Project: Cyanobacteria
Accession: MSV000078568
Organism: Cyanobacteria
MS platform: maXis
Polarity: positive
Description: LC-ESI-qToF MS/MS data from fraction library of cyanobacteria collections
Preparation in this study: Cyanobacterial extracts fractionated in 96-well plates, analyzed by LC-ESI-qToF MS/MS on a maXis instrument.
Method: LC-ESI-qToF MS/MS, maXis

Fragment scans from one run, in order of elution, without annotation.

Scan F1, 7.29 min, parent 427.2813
[144.081,66] | [220.936,85] | [226.949,85] | [263.065,86] | [288.924,134] | [382.884,62]
[413.318,61] | [425.219,115] | [425.266,83] | [427.279,1000]

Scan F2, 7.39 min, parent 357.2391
[47.907,60] | [189.166,68] | [197.062,64] | [220.935,94] | [272.166,64] | [280.163,71]
[288.915,131] | [355.226,133] | [355.282,109] | [357.238,1000]

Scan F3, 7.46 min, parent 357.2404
[188.048,53] | [195.106,63] | [196.116,60] | [200.139,54] | [257.143,60] | [354.378,57]
[355.174,85] | [355.220,154] | [355.279,151] | [357.238,1000]

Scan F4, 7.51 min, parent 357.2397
[166.138,55] | [219.078,52] | [267.217,57] | [285.216,59] | [288.923,90] | [320.176,54]
[347.214,53] | [355.224,236] | [355.279,245] | [357.240,1000]

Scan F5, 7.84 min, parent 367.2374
[116.051,79] | [232.050,70] | [237.159,67] | [271.031,70] | [297.280,66] | [324.098,61]
[335.042,72] | [336.395,74] | [365.099,92] | [367.238,1000]

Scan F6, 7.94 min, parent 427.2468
[153.921,75] | [214.912,73] | [226.951,218] | [288.138,86] | [288.922,106] | [289.921,97]
[290.928,71] | [358.930,77] | [407.211,79] | [427.247,1000]

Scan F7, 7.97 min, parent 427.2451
[165.149,36] | [226.950,115] | [247.128,30] | [251.310,30] | [257.150,34] | [273.152,32]
[288.923,86] | [314.179,37] | [410.236,33] | [427.245,1000]

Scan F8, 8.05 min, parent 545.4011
[94.093,85] | [219.096,86] | [226.952,90] | [416.842,86] | [447.173,103] | [454.289,102]
[480.975,103] | [507.997,85] | [529.483,86] | [545.400,1000]

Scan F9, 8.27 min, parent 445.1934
[161.140,92] | [232.098,89] | [241.105,96] | [351.137,102] | [382.191,138] | [389.196,92]
[426.210,143] | [443.216,123] | [443.323,115] | [445.193,1000]

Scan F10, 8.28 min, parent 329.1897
[103.052,100] | [105.070,208] | [107.075,69] | [121.064,74] | [229.797,69] | [251.143,1000]
[252.145,206] | [253.154,74] | [290.850,60] | [329.188,391]

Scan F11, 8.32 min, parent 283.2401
[91.057,118] | [117.069,137] | [125.031,87] | [199.146,151] | [213.098,89] | [213.166,173]
[223.091,100] | [232.105,154] | [249.176,91] | [283.243,1000]

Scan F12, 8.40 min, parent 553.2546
[214.912,73] | [226.961,92] | [243.143,78] | [357.695,75] | [361.249,89] | [384.366,85]
[476.242,82] | [479.279,81] | [490.221,75] | [553.256,1000]
